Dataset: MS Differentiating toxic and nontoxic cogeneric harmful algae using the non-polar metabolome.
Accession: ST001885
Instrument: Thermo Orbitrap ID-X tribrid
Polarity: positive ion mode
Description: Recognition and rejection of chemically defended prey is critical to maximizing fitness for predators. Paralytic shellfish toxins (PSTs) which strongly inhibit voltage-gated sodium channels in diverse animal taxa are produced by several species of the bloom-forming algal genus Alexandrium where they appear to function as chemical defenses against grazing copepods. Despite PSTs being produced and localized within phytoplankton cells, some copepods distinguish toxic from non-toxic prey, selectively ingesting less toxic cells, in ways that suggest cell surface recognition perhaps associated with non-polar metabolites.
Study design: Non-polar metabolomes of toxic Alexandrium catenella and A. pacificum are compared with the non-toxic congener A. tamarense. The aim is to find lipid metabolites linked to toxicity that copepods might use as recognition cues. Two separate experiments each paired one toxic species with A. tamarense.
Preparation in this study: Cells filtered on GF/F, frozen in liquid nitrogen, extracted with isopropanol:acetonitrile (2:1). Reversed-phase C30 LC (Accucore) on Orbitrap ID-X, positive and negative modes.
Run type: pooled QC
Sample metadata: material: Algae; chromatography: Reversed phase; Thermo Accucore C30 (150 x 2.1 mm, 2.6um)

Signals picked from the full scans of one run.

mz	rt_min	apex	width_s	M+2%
577.519	8.28	1.7e6	5	-
1088.885	8.28	1.6e6	9	-
1756.462	8.28	1.0e6	7	-
1167.935	8.28	1.0e6	8	-
551.503	8.28	9.7e5	6	-
649.519	8.28	8.9e5	3	-
910.787	8.28	5.8e5	6	-
1832.493	8.29	1.6e6	7	-
173.449	8.29	1.6e6	3	-
1806.478	8.29	1.6e6	4	88
808.739	8.29	1.1e6	8	-
903.821	8.29	8.8e5	6	-
936.802	8.29	8.6e5	2	-
1730.446	8.29	8.1e5	6	-
888.785	8.29	6.3e5	4	-
978.848	8.30	3.3e6	6	-
1009.890	8.30	1.6e6	6	-
953.836	8.30	1.6e6	3	-
938.817	8.30	9.8e5	3	-
940.833	8.30	9.8e5	3	-
919.843	8.30	8.0e5	8	-
1008.838	8.30	7.4e5	4	-
952.834	8.31	1.2e6	4	-
875.790	8.31	1.1e6	3	-
782.724	8.31	1.0e6	6	-
1780.461	8.31	8.7e5	4	-
1736.517	8.31	8.0e5	3	-
958.822	8.31	7.9e5	6	-
792.781	8.31	6.9e5	4	-
943.715	8.32	8.1e5	8	-
917.700	8.32	6.1e5	3	-
995.729	8.32	5.4e5	4	-
1152.895	8.33	2.7e6	5	32
1216.948	8.33	2.1e6	9	-
1875.500	8.33	1.4e6	4	-
1051.852	8.33	8.1e5	4	-
1809.491	8.33	6.1e5	7	-
978.885	8.33	5.8e5	4	-
894.755	8.33	5.6e5	3	-
1190.932	8.33	5.5e5	4	-
908.807	8.34	3.7e6	4	22
1166.932	8.34	1.1e6	10	-
823.758	8.34	6.6e5	2	-
979.888	8.34	6.6e5	3	-
1868.504	8.35	2.4e6	4	-
458.420	8.35	7.1e5	7	-
1897.515	8.35	7.1e5	3	-
1881.576	8.35	6.0e5	8	-
1044.896	8.36	2.9e6	4	27
1058.911	8.36	2.2e6	4	29
1193.951	8.36	1.5e6	8	-
834.755	8.36	1.2e6	8	21
1876.499	8.36	7.5e5	3	-
1900.512	8.36	5.4e5	3	-
979.772	8.37	3.5e6	4	22
953.757	8.37	2.9e6	5	25
1002.848	8.37	1.1e6	3	19
1242.963	8.37	1.1e6	10	-
1003.773	8.38	8.3e5	3	-
413.266	8.38	6.9e5	4	-
1192.948	8.38	1.7e6	7	-
492.405	8.39	2.0e6	8	8
1243.967	8.39	1.1e6	7	-
972.802	8.39	6.0e5	3	-
929.757	8.40	3.5e6	3	23
1090.901	8.40	1.2e6	13	-
1026.845	8.40	6.9e5	9	-
994.880	8.41	3.4e6	3	29
1008.896	8.41	2.9e6	4	22
942.849	8.41	2.2e6	4	-
877.726	8.41	2.1e6	3	-
860.770	8.41	1.8e6	6	13
956.864	8.41	1.8e6	4	-
968.864	8.41	1.5e6	3	-
903.741	8.41	1.4e6	3	29
1126.880	8.41	1.1e6	4	42
1140.917	8.42	1.4e6	12	-
882.791	8.42	1.4e6	4	-
982.880	8.42	8.8e5	3	39
1755.537	8.43	7.9e5	3	88
1703.507	8.44	1.3e6	3	-
1677.491	8.44	1.0e6	3	-
880.797	8.44	9.5e5	4	-
1684.462	8.45	3.1e6	4	62
1729.522	8.45	1.1e6	4	98
890.817	8.45	1.0e6	8	-
1810.539	8.45	5.4e5	2	-
875.781	8.46	3.4e6	4	-
904.833	8.46	2.9e6	5	-
603.535	8.46	1.3e6	4	-
1214.035	8.46	7.0e5	7	-
854.759	8.47	2.6e6	5	38
863.781	8.47	1.7e6	5	-
890.800	8.47	8.1e5	7	-
523.472	8.48	3.3e6	4	-
577.519	8.48	1.9e6	5	-
173.449	8.48	1.7e6	3	-
864.801	8.48	1.1e6	6	-
804.744	8.48	7.4e5	5	-
1024.833	8.49	1.7e6	6	-
1213.031	8.49	9.3e5	4	-
889.797	8.49	8.6e5	6	-
1942.522	8.50	3.1e6	4	-
878.817	8.50	2.8e6	5	12
909.858	8.50	1.2e6	4	-
910.786	8.50	6.2e5	6	-
851.789	8.50	2.5e6	4	14
173.448	8.50	1.6e6	7	-
1141.920	8.50	1.5e6	10	-
1606.416	8.50	1.5e6	4	64
1091.904	8.50	1.2e6	12	-
1576.447	8.50	8.7e5	4	-
864.785	8.50	7.2e5	4	-
880.833	8.51	3.4e6	5	24
895.843	8.51	1.6e6	7	-
858.791	8.51	1.3e6	4	-
916.797	8.51	1.1e6	5	-
1280.958	8.51	1.1e6	4	-
1971.533	8.51	7.0e5	5	73
1268.979	8.51	6.5e5	10	-
908.807	8.52	4.0e6	4	19
882.791	8.52	2.4e6	4	23
801.695	8.52	1.6e6	4	-
970.880	8.52	7.1e5	3	-
1219.967	8.52	6.4e5	12	-
895.698	8.52	6.4e5	3	-
998.817	8.52	5.6e5	2	-
906.791	8.52	5.6e5	3	-
1740.547	8.52	5.6e5	4	-
1705.522	8.53	3.5e6	4	87
1036.869	8.53	8.7e5	4	26
921.713	8.53	5.6e5	4	-
1731.537	8.54	1.6e6	3	65
930.848	8.54	7.0e5	6	-
902.817	8.55	2.3e6	6	-
1092.917	8.55	2.3e6	8	44
946.871	8.55	2.3e6	4	-
1116.917	8.55	2.0e6	10	-
1710.477	8.55	1.0e6	6	71
886.786	8.55	8.3e5	3	-
971.883	8.55	6.8e5	4	-
575.503	8.55	5.8e5	3	-
972.802	8.56	4.5e6	4	-
968.864	8.56	8.7e5	5	-
1218.963	8.56	8.1e5	7	-
903.741	8.57	9.6e5	4	-
982.880	8.58	7.2e5	4	-
1170.958	8.58	5.3e5	7	-
1142.932	8.59	4.2e6	8	33
728.659	8.59	7.1e5	4	-
1097.872	8.59	6.5e5	4	-
1121.872	8.59	5.9e5	7	-
1147.888	8.60	1.1e6	6	33
1182.942	8.61	5.3e5	4	56
1159.866	8.61	2.4e6	4	44
1133.851	8.61	1.9e6	4	34
1224.989	8.61	1.4e6	4	36
1239.005	8.61	1.2e6	4	38
1212.989	8.61	1.0e6	4	37
1198.973	8.62	1.0e6	4	47
976.833	8.63	2.6e6	4	-
830.760	8.63	1.9e6	4	19
862.786	8.63	1.9e6	7	21
970.880	8.64	8.2e5	5	27
905.757	8.64	7.4e5	4	-
877.796	8.65	3.2e6	6	-
994.916	8.65	9.8e5	4	36
915.778	8.65	8.9e5	4	22
1742.562	8.65	5.9e5	4	-
954.885	8.66	1.8e6	4	27
978.848	8.66	1.1e6	4	-
1078.895	8.66	1.1e6	5	51
1755.539	8.66	8.0e5	4	67
889.762	8.66	6.9e5	6	41
984.895	8.66	6.3e5	4	-
1817.590	8.66	5.6e5	2	-
980.900	8.67	1.4e6	4	24
1807.569	8.67	1.1e6	4	82
1020.896	8.68	4.2e6	4	30
955.772	8.68	3.1e6	6	26
836.771	8.68	3.1e6	5	17
1034.911	8.68	3.0e6	4	28
960.886	8.68	1.7e6	6	-
968.900	8.68	1.2e6	5	31
1731.538	8.68	7.9e5	5	63
930.848	8.68	7.7e5	4	-
1066.901	8.68	5.8e5	10	-
947.874	8.68	5.4e5	5	-
974.817	8.69	3.9e6	4	21
1831.569	8.69	2.4e6	3	85
1781.554	8.69	2.1e6	4	78
1857.585	8.69	1.2e6	3	99
980.864	8.69	1.2e6	3	19
1120.939	8.69	8.8e5	7	-
810.755	8.69	8.1e5	5	-
1863.544	8.69	7.5e5	3	-
1040.885	8.69	5.6e5	10	-
945.731	8.70	7.9e5	6	-
1786.509	8.70	7.4e5	4	89
1836.525	8.70	7.1e5	4	105
898.786	8.71	3.9e6	4	-
953.837	8.71	2.0e6	4	-
754.729	8.72	8.3e5	4	-
1909.616	8.72	5.4e5	3	89
1072.927	8.74	4.2e6	5	31
1086.942	8.74	3.2e6	4	32
856.776	8.75	2.3e6	4	19
808.776	8.75	6.5e5	4	23
1118.932	8.76	2.7e6	14	-
981.788	8.76	2.5e6	4	26
1046.911	8.76	2.3e6	5	24
1144.948	8.77	2.2e6	13	28
1060.927	8.77	1.6e6	5	34
1123.888	8.77	7.8e5	11	-
1042.901	8.78	9.3e5	8	28
1026.849	8.78	9.2e5	4	-
1070.932	8.78	5.8e5	6	-
1168.948	8.79	3.5e6	16	30
492.405	8.79	2.5e6	19	-
1194.964	8.79	1.5e6	14	31
1416.159	8.79	8.4e5	4	58
279.159	8.79	7.9e5	24	-
369.352	8.80	1.6e6	4	-
413.266	8.80	1.0e6	6	-
719.574	8.80	7.3e5	4	17
860.807	8.80	5.9e5	4	-
1149.903	8.80	5.7e5	7	-
1000.833	8.81	1.6e6	4	-
952.833	8.81	1.1e6	4	-
1173.903	8.81	8.1e5	7	27
926.817	8.83	3.7e6	3	18
907.773	8.83	1.2e6	4	-
1573.387	8.83	1.2e6	3	66
1578.342	8.83	6.3e5	2	59
970.880	8.83	5.5e5	6	-
897.731	8.84	5.7e5	9	-
930.849	8.84	5.5e5	4	-
972.895	8.84	2.8e6	5	21
1267.078	8.84	5.8e5	5	-
1767.543	8.84	5.4e5	2	-
1759.570	8.84	5.4e5	4	-
1740.524	8.85	3.9e6	4	67
932.864	8.85	3.7e6	5	-
986.911	8.85	1.6e6	4	25
949.745	8.85	8.1e5	7	-
929.828	8.85	6.4e5	5	-
984.895	8.85	5.9e5	4	-
1761.584	8.86	3.2e6	3	75
603.535	8.86	1.0e6	4	-
1268.082	8.86	7.9e5	6	-
577.519	8.87	4.5e6	6	-
908.807	8.87	2.2e6	4	-
918.849	8.87	1.5e6	6	-
917.828	8.87	1.3e6	4	-
1742.562	8.87	1.2e6	6	-
923.729	8.87	8.2e5	6	-
880.814	8.88	3.4e6	6	-
778.765	8.88	6.7e5	6	-
1741.559	8.88	6.2e5	3	-
1715.544	8.89	8.3e5	3	76
832.776	8.90	2.9e6	5	22
551.503	8.90	2.0e6	6	-
578.522	8.90	1.5e6	5	-
891.812	8.90	1.1e6	5	-
952.869	8.90	9.3e5	4	-
1657.522	8.91	4.0e6	3	53
1688.493	8.91	3.3e6	4	78
906.849	8.91	3.1e6	4	-
854.798	8.91	2.9e6	6	-
892.833	8.91	1.3e6	4	-
173.448	8.91	1.2e6	6	-
1241.063	8.91	9.6e5	6	-
1097.951	8.92	7.4e5	5	-
1796.608	8.92	5.8e5	3	-
954.848	8.92	5.3e5	2	-
886.822	8.93	3.3e6	4	24
908.864	8.93	2.4e6	4	25
962.854	8.93	8.6e5	5	-
956.901	8.93	8.4e5	4	-
963.857	8.93	8.4e5	3	-
1006.916	8.93	8.3e5	4	-
1662.478	8.93	6.9e5	3	-
910.822	8.94	9.8e5	4	-
1497.355	8.94	7.1e5	3	-
1096.945	8.94	6.6e5	9	-
829.726	8.95	1.2e6	6	29
1026.849	8.95	1.1e6	4	35
1311.172	8.95	6.7e5	3	-
664.603	8.95	5.7e5	4	-
1002.848	8.95	1.7e6	4	30
1120.948	8.96	4.1e6	8	34
953.836	8.96	8.7e5	4	-
1191.026	8.96	6.6e5	6	-
926.817	8.97	4.2e6	4	24
978.864	8.97	1.3e6	4	28
1125.903	8.97	1.0e6	7	38
1068.917	8.97	9.3e5	13	-
1241.042	8.97	7.2e5	6	34
1175.919	8.99	1.7e6	6	-
804.781	9.00	1.2e6	4	19
874.859	9.00	8.7e5	4	-
888.874	9.00	5.8e5	5	23
742.650	9.01	5.9e5	6	15
1161.882	9.03	7.8e5	4	49
301.141	9.04	5.8e5	9	-
884.807	9.05	7.7e5	5	-
1151.919	9.06	7.4e5	11	37
1197.982	9.07	3.0e6	12	-
1094.932	9.07	2.4e6	11	-
1201.934	9.07	9.9e5	12	34
1099.888	9.07	8.5e5	9	23
1148.971	9.07	6.5e5	7	-
1028.864	9.07	2.4e6	4	26
928.833	9.07	2.1e6	4	12
983.804	9.08	2.3e6	5	23
1062.942	9.08	1.1e6	5	37
972.895	9.09	3.3e6	4	28
907.772	9.09	3.2e6	5	21
912.838	9.09	2.9e6	4	21
1196.979	9.10	3.6e6	12	-
986.911	9.10	2.9e6	4	20
864.802	9.10	1.3e6	4	19
1048.927	9.10	1.3e6	5	40
1022.911	9.11	4.6e6	4	32
1036.927	9.11	3.2e6	4	31
1146.963	9.11	2.4e6	10	-
1072.948	9.11	9.9e5	6	21
808.776	9.12	1.9e6	5	16
1158.958	9.12	7.0e5	4	39
852.838	9.14	7.8e5	5	-
782.760	9.15	4.3e6	5	17
1096.948	9.15	3.0e6	8	-
862.822	9.15	2.3e6	4	21
1222.995	9.15	2.1e6	12	39
1172.979	9.15	1.9e6	10	30
787.715	9.15	1.1e6	4	18
926.817	9.15	9.0e5	6	-
866.854	9.15	7.8e5	4	19
932.901	9.15	6.1e5	4	21
1177.934	9.15	5.9e5	8	-
1227.950	9.15	5.9e5	9	-
1030.880	9.16	1.3e6	4	19
1167.026	9.16	5.9e5	9	-
1148.979	9.17	2.7e6	6	36
836.807	9.17	1.8e6	4	21
906.885	9.17	5.9e5	5	20
1009.820	9.18	9.8e5	4	24
1153.934	9.18	8.3e5	6	38
1101.903	9.18	8.2e5	8	-
1070.932	9.18	9.5e5	9	-
1074.943	9.18	5.9e5	5	28
834.791	9.19	1.9e6	5	-
1054.880	9.20	4.0e6	4	29
1059.835	9.20	6.0e5	4	29
413.266	9.21	1.7e6	18	-
888.838	9.21	1.3e6	4	17
761.621	9.23	6.0e5	4	18
1495.297	9.24	2.7e6	3	69
1500.253	9.24	6.3e5	4	68
954.849	9.25	1.3e6	4	23
909.788	9.26	1.8e6	4	18
907.842	9.26	5.8e5	5	-
974.911	9.27	1.8e6	8	26
1617.449	9.27	1.3e6	4	71
988.927	9.27	1.3e6	5	23
1622.405	9.27	6.0e5	3	73
1765.617	9.28	1.0e6	3	75
928.833	9.29	2.5e6	5	-
1744.556	9.29	2.2e6	3	68
951.760	9.29	7.9e5	3	-
808.776	9.29	7.9e5	4	-
579.535	9.29	6.2e5	4	-
1270.098	9.29	6.0e5	3	-
899.747	9.29	5.4e5	6	-
934.880	9.30	1.2e6	4	-
920.864	9.30	8.5e5	4	-
1125.982	9.30	7.6e5	3	-
1030.880	9.30	3.5e6	4	32
1080.896	9.30	2.0e6	4	34
910.822	9.30	1.3e6	3	-
1713.585	9.30	1.2e6	3	73
1098.964	9.30	8.1e5	4	-
922.880	9.31	2.0e6	4	23
1033.914	9.31	1.2e6	4	-
1032.911	9.31	1.1e6	4	-
936.896	9.32	1.5e6	4	28
857.757	9.32	1.1e6	5	27
1076.972	9.33	1.4e6	4	29
1075.967	9.33	1.2e6	9	-
1053.903	9.33	7.7e5	4	27
1090.989	9.33	5.8e5	4	35
794.681	9.34	3.3e6	4	17
1048.948	9.34	2.7e6	4	-
1127.919	9.34	1.2e6	14	-
806.796	9.34	1.2e6	4	19
962.854	9.34	8.5e5	4	-
938.854	9.34	6.8e5	3	-
876.875	9.34	6.1e5	3	-
890.890	9.34	5.3e5	4	-
1395.265	9.35	8.8e5	3	48
